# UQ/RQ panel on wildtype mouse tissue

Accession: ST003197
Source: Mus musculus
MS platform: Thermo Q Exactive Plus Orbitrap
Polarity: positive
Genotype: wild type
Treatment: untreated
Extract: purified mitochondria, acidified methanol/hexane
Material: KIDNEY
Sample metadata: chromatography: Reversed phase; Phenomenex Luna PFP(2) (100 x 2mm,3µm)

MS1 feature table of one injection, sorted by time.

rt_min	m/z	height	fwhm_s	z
5.73	865.417	3.7e4	34	-
5.74	890.645	6.2e4	4	-
5.74	864.631	4.1e4	7	-
5.74	821.661	3.9e4	4	-
5.74	687.392	3.7e4	18	-
5.75	892.722	1.6e5	4	-
5.75	847.678	1.4e5	6	-
5.75	848.670	8.0e4	4	1
5.75	863.634	6.9e4	2	1
5.75	891.662	4.3e4	3	-
5.76	816.727	5.6e4	12	-
5.77	889.662	8.6e4	6	-
5.77	810.618	6.7e4	7	1
5.78	975.739	7.7e4	7	1
5.78	991.715	4.2e4	5	1
5.79	970.788	1.3e5	6	1
5.79	840.780	7.9e4	8	-
5.79	834.579	4.7e4	7	-
5.80	796.660	1.1e5	3	-
5.80	769.555	6.1e4	63	-
5.80	834.728	5.6e4	7	1
5.80	939.755	4.4e4	14	-
5.81	603.528	9.8e4	25	1
5.81	913.728	8.3e4	15	-
5.81	621.630	8.3e4	9	1
5.81	950.723	7.7e4	5	-
5.81	776.560	6.0e4	29	-
5.81	850.763	4.4e4	7	1
5.81	883.790	4.1e4	6	-
5.81	714.515	3.8e4	25	-
5.81	860.742	3.6e4	10	-
5.81	604.521	3.5e4	12	-
5.82	965.692	1.1e5	4	1
5.82	832.583	7.2e4	66	-
5.82	909.684	6.7e4	8	1
5.82	804.559	6.5e4	89	-
5.82	760.470	6.4e4	22	-
5.82	601.517	5.9e4	6	1
5.82	688.521	5.6e4	250	-
5.82	887.708	5.4e4	7	-
5.82	841.763	4.3e4	4	-
5.82	935.701	3.8e4	12	-
5.82	907.773	3.6e4	7	1
5.82	818.459	3.6e4	15	-
5.83	919.752	1.5e5	6	-
5.83	768.551	1.2e5	93	-
5.83	600.471	5.7e4	71	-
5.83	968.694	4.5e4	8	-
5.83	886.739	3.6e4	4	-
5.84	845.727	1.2e5	12	1
5.84	682.480	3.6e4	21	-
5.85	692.695	7.0e4	9	1
5.85	940.801	3.9e4	7	-
5.86	863.771	9.9e4	8	-
5.86	932.791	4.9e4	6	1
5.86	938.747	4.8e4	14	-
5.86	615.485	3.6e4	9	-
5.88	998.818	5.9e4	7	1
5.88	610.630	5.7e4	8	-
5.88	994.785	3.9e4	6	1
5.89	972.800	8.9e4	12	1
5.89	793.574	3.7e4	34	-
5.90	912.734	7.9e4	14	-
5.90	886.728	5.6e4	16	-
5.90	775.556	5.4e4	43	-
5.90	702.537	4.6e4	90	-
5.91	678.676	1.2e5	9	1
5.91	636.669	1.2e5	6	1
5.91	660.668	6.6e4	9	1
5.91	778.571	6.0e4	44	-
5.91	796.532	5.7e4	15	-
5.91	944.848	5.7e4	4	-
5.91	943.704	3.5e4	4	-
5.92	942.675	1.0e5	3	-
5.92	882.761	7.7e4	8	1
5.92	887.707	4.7e4	9	-
5.92	902.774	4.1e4	7	-
5.94	838.758	9.3e4	8	1
5.94	856.740	9.2e4	8	-
5.94	857.757	6.8e4	14	1
5.94	867.773	5.8e4	4	-
5.94	830.720	3.9e4	3	-
5.94	861.697	3.6e4	5	-
5.95	937.734	6.9e4	18	-
5.95	829.557	5.2e4	52	1
5.96	836.602	5.0e4	70	-
5.96	956.844	4.6e4	6	-
5.98	911.718	1.1e5	17	-
5.98	961.784	9.9e4	6	1
5.98	628.602	6.5e4	7	1
5.98	996.801	5.3e4	9	1
5.98	776.746	3.9e4	8	1
5.99	796.670	1.6e5	4	1
5.99	932.808	5.1e4	7	-
6.00	886.711	5.8e4	4	-
6.01	907.788	4.3e4	10	-
6.01	881.778	3.5e4	7	-
6.02	885.709	6.4e4	9	-
6.02	987.808	4.3e4	9	1
6.02	904.821	4.0e4	5	-
